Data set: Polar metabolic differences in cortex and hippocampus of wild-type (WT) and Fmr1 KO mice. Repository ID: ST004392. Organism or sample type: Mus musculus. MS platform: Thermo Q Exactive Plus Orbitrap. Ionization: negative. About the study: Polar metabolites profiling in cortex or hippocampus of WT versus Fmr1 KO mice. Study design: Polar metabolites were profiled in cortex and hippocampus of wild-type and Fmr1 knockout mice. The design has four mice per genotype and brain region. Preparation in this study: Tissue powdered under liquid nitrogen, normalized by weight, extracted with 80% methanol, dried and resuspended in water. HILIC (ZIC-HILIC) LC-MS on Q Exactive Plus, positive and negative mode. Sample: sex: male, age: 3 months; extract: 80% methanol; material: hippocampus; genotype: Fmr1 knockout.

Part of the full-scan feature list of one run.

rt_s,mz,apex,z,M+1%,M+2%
2,225.089,8.6e4,-,-,-
2,228.089,6.0e4,-,-,-
2,230.104,3.5e4,-,-,-
2,224.094,3.3e4,-,-,-
2,227.105,3.2e4,-,-,-
9,90.008,2.0e5,-,-,-
11,120.056,1.9e5,-,-,-
11,150.066,1.0e5,-,-,-
11,213.089,4.7e4,-,-,-
11,174.078,3.4e4,-,-,-
11,216.088,3.0e4,-,-,-
12,91.029,2.3e5,-,-,-
12,131.035,1.7e5,-,-,-
12,198.078,8.3e4,-,-,-
12,187.062,7.1e4,-,-,-
12,116.024,4.9e4,-,-,-
12,225.089,4.7e4,-,-,-
12,184.062,4.5e4,-,-,-
12,133.040,4.3e4,-,-,-
12,156.056,3.7e4,-,-,-
12,150.030,3.6e4,-,-,-
12,196.062,3.3e4,-,-,-
12,183.067,3.2e4,-,-,-
12,135.066,3.2e4,-,-,-
15,90.008,2.0e5,-,-,-
21,123.044,1.3e5,-,-,-
23,130.086,1.9e5,-,-,-
23,131.035,1.1e5,-,-,-
25,206.046,3.2e4,-,-,-
27,121.028,2.5e5,-,-,-
27,137.060,3.3e4,-,-,-
28,143.107,2.7e5,-,-,-
30,91.029,1.8e5,-,-,-
31,90.008,2.1e5,-,-,-
31,131.035,1.7e5,-,-,-
31,134.035,1.6e5,-,-,-
31,124.050,9.1e4,-,-,-
31,174.066,3.4e4,-,-,-
31,165.077,2.9e4,-,-,-
31,203.093,2.9e4,-,-,-
36,91.029,2.2e5,-,-,-
36,133.051,1.4e5,-,-,-
36,133.040,3.8e4,-,-,-
37,115.075,2.1e5,1,9,-
37,123.044,1.3e5,-,-,-
42,118.040,1.5e5,-,-,-
42,158.046,3.9e4,-,-,-
46,116.927,1.6e5,-,-,-
49,112.050,3.0e5,-,-,-
49,91.029,2.9e5,-,-,-
49,121.051,2.4e5,-,-,-
49,90.008,2.2e5,-,-,-
49,148.051,2.0e5,-,-,-
49,92.024,2.0e5,-,-,-
49,186.078,1.7e5,-,-,-
49,122.035,1.4e5,-,-,-
49,81.044,1.1e5,-,-,-
49,110.035,9.7e4,-,-,-
49,138.066,8.3e4,-,-,-
49,173.046,7.5e4,-,-,-
49,184.062,7.3e4,-,-,-
49,134.071,6.9e4,-,-,-
49,161.046,6.7e4,-,-,-
49,201.077,6.4e4,-,-,-
49,146.035,6.3e4,-,-,-
49,216.089,6.3e4,-,-,-
49,225.089,6.0e4,-,-,-
49,119.060,5.9e4,-,-,-
49,161.082,5.8e4,-,-,-
49,156.056,5.5e4,-,-,-
49,135.055,5.3e4,-,-,-
49,158.071,4.8e4,-,-,-
49,203.093,4.5e4,-,-,-
49,228.089,4.4e4,-,-,-
49,127.050,4.2e4,-,-,-
49,135.030,4.0e4,-,-,-
49,243.100,3.5e4,-,-,-
49,230.104,3.3e4,-,-,-
49,237.089,3.2e4,-,-,-
49,98.035,3.1e4,-,-,-
49,151.061,3.0e4,-,-,-
52,121.028,2.4e5,-,-,-
52,112.984,1.2e5,-,-,-
53,123.044,1.4e5,-,-,-
53,138.030,3.0e4,-,-,-
56,175.062,1.3e5,-,-,-
56,187.062,8.0e4,-,-,-
56,243.100,3.1e4,-,-,-
58,131.035,2.6e5,1,4,-
58,120.055,2.5e5,-,-,-
58,171.067,2.4e5,-,-,-
58,91.029,2.3e5,-,-,-
58,157.051,2.1e5,-,-,-
58,118.040,1.9e5,-,-,-
58,159.067,1.6e5,-,-,-
58,163.062,1.4e5,-,-,-
58,162.066,1.1e5,-,-,-
58,124.050,1.0e5,-,-,-
58,146.071,1.0e5,-,-,-
58,144.056,9.7e4,-,-,-
